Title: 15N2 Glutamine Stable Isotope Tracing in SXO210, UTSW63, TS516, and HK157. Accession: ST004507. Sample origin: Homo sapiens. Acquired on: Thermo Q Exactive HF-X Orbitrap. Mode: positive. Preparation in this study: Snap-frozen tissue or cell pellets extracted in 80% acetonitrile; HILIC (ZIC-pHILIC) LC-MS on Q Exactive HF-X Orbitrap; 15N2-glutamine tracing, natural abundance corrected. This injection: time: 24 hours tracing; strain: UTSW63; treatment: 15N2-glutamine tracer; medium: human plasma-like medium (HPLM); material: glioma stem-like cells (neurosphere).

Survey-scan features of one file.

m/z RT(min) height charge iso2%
195.123 1.34 3.8e5 - -
290.268 1.38 8.8e6 1 -
388.252 1.38 1.0e6 1 -
432.279 1.38 8.2e5 1 -
326.377 1.38 7.2e5 1 -
522.353 1.38 6.8e5 - -
368.424 1.38 4.7e5 - -
468.242 1.40 6.5e6 1 -
130.159 1.40 2.0e6 - -
489.171 1.40 1.9e6 1 7
327.200 1.40 4.8e5 1 -
360.361 1.42 6.1e5 - -
198.127 1.42 4.0e5 - -
344.227 1.46 9.8e5 - -
84.081 1.46 4.1e5 - -
473.198 1.48 4.1e6 1 3
451.216 1.48 9.3e5 - -
524.369 1.48 3.3e5 - -
230.247 1.50 1.1e6 - -
298.345 1.50 9.1e5 - -
300.200 1.50 8.0e5 1 -
389.179 1.50 6.1e5 - -
244.226 1.52 9.6e6 1 -
283.174 1.52 8.3e5 - -
331.258 1.52 7.5e5 1 -
344.307 1.52 3.3e5 1 -
100.075 1.53 7.4e5 - -
239.148 1.55 1.8e6 1 -
256.174 1.55 6.3e5 - -
274.273 1.59 1.2e6 1 -
326.340 1.61 4.6e5 - -
114.091 1.63 1.7e7 1 -
88.075 1.63 1.4e6 - -
333.333 1.63 5.9e5 - -
496.338 1.65 5.6e5 1 -
183.098 1.65 3.7e5 - -
195.122 1.67 4.0e6 1 -
172.096 1.67 5.5e5 - -
332.330 1.69 2.7e6 - -
270.315 1.69 1.9e6 1 -
419.217 1.69 4.1e5 1 -
306.305 1.69 3.6e5 - -
288.252 1.71 1.1e6 - -
812.388 1.71 6.0e5 - -
373.060 1.71 4.7e5 1 -
138.091 1.71 4.4e5 - -
183.098 1.73 6.6e5 - -
215.124 1.73 5.5e5 - -
357.086 1.73 3.7e5 - -
160.042 1.75 2.5e6 1 3
335.105 1.75 1.3e6 1 5
176.070 1.75 1.3e6 - -
130.159 1.80 1.5e6 - -
304.299 1.82 2.8e7 - -
472.273 1.84 3.3e5 1 -
466.291 1.86 3.8e5 1 -
240.231 1.88 3.7e5 1 -
151.096 1.90 1.1e6 - -
173.078 1.90 3.9e5 - -
75.055 1.92 3.5e6 - -
132.101 1.92 4.1e5 - -
226.179 1.94 4.0e6 1 -
244.190 1.94 1.9e6 1 -
266.172 1.94 7.1e5 1 -
198.185 1.94 3.9e5 - -
343.294 1.96 4.3e5 - -
284.330 1.98 9.6e5 1 -
171.112 1.98 3.8e5 - -
242.283 1.99 5.6e5 - -
212.095 2.01 3.9e6 - -
89.071 2.05 3.2e6 1 -
212.164 2.05 5.6e5 - -
131.081 2.05 3.2e5 - -
305.302 2.07 5.8e6 - -
123.055 2.07 2.1e6 - -
206.138 2.09 3.3e6 1 -
275.195 2.09 1.3e6 1 -
130.159 2.09 1.2e6 - -
596.288 2.09 5.8e5 1 -
123.055 2.13 5.1e7 1 -
601.244 2.13 9.0e5 1 6
617.218 2.13 4.2e5 1 9
123.055 2.15 5.1e7 1 -
80.049 2.15 3.7e5 - -
123.055 2.19 3.9e7 1 -
75.055 2.25 3.2e6 - -
123.055 2.27 1.4e7 - -
75.055 2.28 3.6e6 - -
88.075 2.30 1.7e6 - -
118.086 2.30 9.8e5 - -
75.055 2.38 3.5e6 - -
141.113 2.38 2.0e6 - -
75.055 2.42 3.7e6 - -
75.055 2.56 3.5e6 - -
130.159 2.63 1.5e6 - -
75.055 2.69 2.9e6 - -
83.060 2.73 1.9e6 - -
207.017 2.73 3.7e5 - -
393.172 2.75 1.5e6 - -
118.086 2.77 1.1e6 - -
171.149 2.77 5.7e5 - -
171.112 2.83 3.7e5 - -
83.060 2.85 1.7e6 - -
75.055 2.91 2.3e6 - -
141.113 2.91 2.1e6 - -
212.095 2.95 4.0e6 - -
130.159 2.95 1.8e6 - -
88.076 2.95 1.7e6 - -
170.081 2.97 1.4e6 1 -
83.060 3.06 1.8e6 - -
83.060 3.10 1.9e6 - -
171.112 3.10 3.4e5 - -
75.055 3.14 3.2e6 - -
83.060 3.16 1.9e6 - -
75.055 3.22 3.0e6 - -
141.113 3.22 2.3e6 - -
88.076 3.22 1.7e6 - -
231.062 3.22 3.8e5 1 -
89.071 3.24 1.5e6 - -
118.086 3.24 1.2e6 - -
171.149 3.24 5.6e5 - -
122.081 3.32 4.5e5 - -
198.079 3.32 4.1e5 - -
258.278 3.32 3.3e5 - -
83.060 3.34 1.8e6 - -
75.055 3.36 2.8e6 - -
112.112 3.38 7.7e5 - -
83.060 3.39 2.0e6 - -
75.055 3.43 3.5e6 - -
212.095 3.45 4.6e6 - -
134.081 3.45 1.0e6 1 -
75.055 3.47 3.1e6 - -
245.138 3.51 2.9e6 1 -
285.130 3.51 2.4e6 1 -
227.127 3.51 1.3e6 1 -
114.091 3.53 9.6e5 - -
112.112 3.53 6.8e5 - -
301.103 3.53 6.7e5 1 6
83.060 3.63 1.7e6 - -
89.071 3.63 1.6e6 - -
141.113 3.65 2.6e6 - -
89.071 3.65 1.7e6 - -
88.076 3.65 1.4e6 - -
75.055 3.69 3.2e6 1 -
75.055 3.71 3.4e6 1 -
83.060 3.71 2.0e6 - -
257.099 3.76 1.1e7 1 -
217.107 3.76 6.6e6 1 -
273.073 3.76 4.1e6 1 4
173.081 3.76 3.6e6 1 -
75.055 3.76 3.5e6 - -
252.143 3.76 1.2e6 1 -
235.117 3.76 6.8e5 1 -
155.070 3.76 4.3e5 1 -
89.071 3.78 1.8e6 - -
75.055 3.80 2.9e6 - -
171.149 3.88 5.6e5 - -
83.060 3.92 1.8e6 - -
89.071 3.92 1.6e6 - -
153.063 3.98 3.6e5 - -
83.060 4.00 1.3e6 - -
75.055 4.04 2.6e6 - -
118.122 4.06 5.0e6 - -
75.055 4.08 2.5e6 - -
89.071 4.08 1.8e6 - -
86.096 4.08 8.7e5 - -
118.122 4.10 4.8e6 1 -
101.071 4.14 4.9e5 - -
507.009 4.18 4.4e5 1 58
230.247 4.19 3.5e6 1 1
89.071 4.19 1.7e6 - -
83.060 4.25 1.4e6 - -
118.086 4.27 1.4e6 - -
75.055 4.29 2.2e6 - -
75.055 4.33 2.2e6 - -
89.071 4.33 1.5e6 - -
75.055 4.35 2.1e6 - -
75.055 4.37 2.1e6 - -
134.117 4.39 1.0e6 - -
136.061 4.45 9.3e5 1 -
134.117 4.47 1.9e6 1 -
268.103 4.47 1.2e6 1 -
150.112 4.47 5.9e5 1 -
102.127 4.51 8.3e5 - -
148.042 4.55 1.8e6 1 3
114.066 4.55 1.3e6 - -
232.153 4.57 6.8e5 1 -
210.109 4.59 2.1e6 1 -
75.055 4.59 2.0e6 - -
170.117 4.59 1.3e6 1 3
226.083 4.59 4.3e5 - -
188.127 4.59 3.8e5 1 -
142.122 4.59 3.5e5 1 -
118.086 4.61 1.9e6 - -
136.048 4.65 6.5e5 - -
114.066 4.66 2.4e7 1 -
152.022 4.66 4.3e5 - -
118.086 4.68 2.0e6 - -
89.071 4.72 1.3e6 - -
102.128 4.74 1.9e6 - -
171.112 4.74 4.9e5 - -
121.039 4.74 3.2e5 1 -
222.115 4.76 1.0e7 1 2
260.071 4.76 1.6e6 1 5
244.097 4.76 1.5e6 1 2
75.055 4.80 1.3e6 - -
118.086 4.82 2.2e6 - -
130.159 4.84 5.9e6 - -
114.091 4.84 4.9e5 - -
83.060 4.86 1.3e6 - -
250.050 4.94 6.1e5 - -
160.901 4.94 4.8e5 - -
130.159 4.96 1.4e7 1 -
89.071 4.98 1.2e6 1 -
130.159 5.00 1.4e7 1 -
189.073 5.00 9.4e5 1 -
137.045 5.00 8.5e5 - -
234.076 5.02 6.4e5 1 -
83.060 5.06 1.1e6 - -
210.133 5.06 3.7e5 - -
102.128 5.07 2.2e6 - -
171.149 5.13 6.8e5 - -
263.109 5.17 3.7e5 1 -
144.927 5.19 1.4e6 - -
78.955 5.19 4.5e5 - -
102.128 5.21 2.2e6 - -
198.159 5.29 5.4e5 - -
118.086 5.31 2.4e6 - -
118.122 5.31 1.2e6 - -
112.050 5.31 5.2e5 - -
102.128 5.35 1.8e6 - -
171.148 5.35 5.7e5 - -
114.091 5.35 4.2e5 - -
104.992 5.39 6.6e5 - -
88.112 5.43 1.7e6 - -
127.072 5.43 1.7e6 1 -
157.133 5.45 1.7e6 1 -
380.190 5.47 3.8e5 1 -
173.080 5.47 3.2e5 1 -
118.086 5.49 2.7e6 - -
120.081 5.49 1.4e6 - -
128.953 5.49 1.3e6 - -
385.145 5.49 9.0e5 1 3
184.144 5.49 5.0e5 1 -
88.112 5.51 2.7e6 1 -
111.091 5.53 7.0e5 - -
158.153 5.53 3.7e5 1 -
166.086 5.54 5.5e6 1 -
120.081 5.54 3.5e6 1 -
103.054 5.54 3.3e5 - -
104.992 5.58 1.1e6 - -
118.086 5.60 1.1e7 - -
160.901 5.60 1.2e6 - -
204.123 5.66 2.2e7 1 -
132.102 5.66 7.6e6 1 -
156.042 5.66 3.4e6 1 3
85.028 5.66 4.4e5 - -
94.929 5.66 3.5e5 - -
118.086 5.68 5.7e7 1 -
170.128 5.68 1.1e7 1 -
86.096 5.68 2.2e6 1 -
176.139 5.68 1.1e6 1 -
132.102 5.70 8.5e6 1 -
111.091 5.70 1.1e6 1 -
140.068 5.70 7.9e5 1 -
74.096 5.72 1.7e6 1 -
183.061 5.72 5.1e5 - -
118.086 5.74 3.0e7 - -
220.117 5.74 1.5e6 1 -
242.099 5.74 5.0e5 1 -
157.133 5.74 3.2e5 - -
74.096 5.78 2.7e6 1 -
128.953 5.80 1.7e6 - -
160.901 5.80 1.4e6 - -
144.927 5.82 2.6e6 - -
88.075 5.82 5.9e5 - -
74.096 5.84 2.4e6 - -
104.992 5.86 1.2e6 - -
183.061 5.86 5.6e5 - -
74.096 5.88 2.4e6 - -
75.055 5.88 3.9e5 - -
132.102 5.91 2.6e6 1 -
86.096 5.91 1.4e6 - -
123.940 5.91 6.6e5 - -
140.001 5.91 4.3e5 - -
89.071 5.93 7.8e5 - -
83.060 5.95 1.1e6 - -
139.914 5.95 6.0e5 - -
104.992 5.97 1.3e6 - -
107.967 5.97 1.2e6 - -
171.149 5.99 4.9e5 - -
104.992 6.07 1.4e6 - -
128.953 6.09 1.7e6 - -
118.122 6.11 1.5e6 - -
171.148 6.11 4.4e5 - -
205.097 6.13 1.0e6 1 -
140.001 6.13 6.1e5 - -
128.953 6.15 1.7e6 - -
188.070 6.15 1.3e6 1 -
183.061 6.15 7.1e5 - -
150.058 6.21 5.6e5 1 -
78.956 6.21 5.0e5 - -
128.953 6.27 1.9e6 - -
118.122 6.29 2.0e7 1 -
140.001 6.29 6.9e5 - -
144.927 6.30 3.1e6 1 3
129.102 6.30 1.3e6 1 -
100.112 6.30 6.7e5 1 -
128.953 6.34 2.0e6 - -
160.901 6.34 1.7e6 1 10
183.061 6.34 8.1e5 - -
118.123 6.36 1.8e7 1 -
78.955 6.36 5.2e5 - -
104.992 6.38 1.7e6 - -
116.070 6.44 3.1e6 - -
183.061 6.44 9.1e5 - -
78.955 6.46 5.2e5 - -
116.070 6.52 3.3e7 1 -
118.086 6.54 6.2e6 1 -
72.081 6.54 9.0e5 1 -
250.050 6.54 6.1e5 - -
160.034 6.54 5.4e5 - -
83.060 6.62 1.0e6 - -
89.071 6.62 7.9e5 1 -
239.106 6.69 1.1e7 1 2
261.087 6.69 2.8e6 1 3
277.061 6.69 1.0e6 1 6
283.069 6.69 9.9e5 1 3
299.043 6.69 9.1e5 1 5
183.061 6.69 8.5e5 1 13
199.038 6.73 3.4e5 - -
181.028 6.75 2.7e6 - -
104.992 6.75 1.6e6 1 -
166.051 6.75 3.3e5 - -
165.051 6.77 4.5e6 1 8
128.953 6.77 1.9e6 - -
170.128 6.77 1.7e6 - -
140.002 6.77 9.7e5 - -
88.112 6.79 4.5e5 - -
162.112 6.83 2.5e7 1 -
83.060 6.83 9.8e5 - -
122.081 6.87 8.4e5 - -
146.117 6.87 3.7e5 1 -
83.060 6.91 8.8e5 - -
139.050 6.91 6.7e5 1 -
182.081 6.93 1.7e6 1 -
88.075 6.99 6.0e5 - -
78.955 6.99 4.4e5 - -
176.091 7.03 1.8e6 1 -
122.081 7.05 3.0e6 - -
166.107 7.05 3.9e5 - -
113.107 7.07 4.9e5 - -
89.071 7.12 1.1e6 - -
104.070 7.12 9.3e5 1 -
100.112 7.14 1.6e6 - -
199.092 7.16 1.3e6 - -
83.060 7.18 1.1e6 - -
198.089 7.20 4.7e7 1 -
100.112 7.20 6.3e6 1 -
220.070 7.20 2.3e6 1 -
236.044 7.20 1.4e6 1 5
258.026 7.20 4.5e5 1 9
122.081 7.22 5.0e6 - -
250.050 7.22 9.1e5 1 -
256.141 7.22 8.8e5 1 -
242.052 7.22 5.4e5 1 -
257.136 7.22 3.9e5 - -
113.107 7.24 1.9e6 1 -
112.895 7.32 5.2e5 - -
132.065 7.38 5.2e5 - -
132.066 7.42 9.2e5 - -
132.103 7.42 6.1e5 - -
132.077 7.45 3.5e8 1 -
171.148 7.45 5.3e5 - -
258.109 7.47 2.4e7 1 -
280.091 7.47 3.9e6 1 -
224.837 7.47 5.7e5 - -
132.076 7.49 5.5e8 1 -
154.058 7.49 3.6e6 - -
296.065 7.49 2.5e6 - -
104.107 7.49 9.4e5 - -
190.129 7.49 5.7e5 - -
433.141 7.49 5.0e5 - -
132.076 7.51 5.6e8 1 -
133.073 7.51 3.1e6 - -
263.145 7.51 3.0e6 1 -
114.066 7.51 1.7e6 - -
136.048 7.51 1.3e6 - -
192.014 7.51 7.8e5 - -
176.040 7.51 7.7e5 - -
74.096 7.51 7.1e5 - -
384.064 7.51 3.5e5 - -
170.032 7.53 5.4e6 - -
172.030 7.53 3.3e5 - -
191.124 7.55 1.6e6 - -
132.068 7.55 1.4e6 - -
132.085 7.55 1.3e6 - -
90.055 7.57 8.9e6 - -
132.083 7.57 6.6e5 - -
102.055 7.59 4.9e5 - -
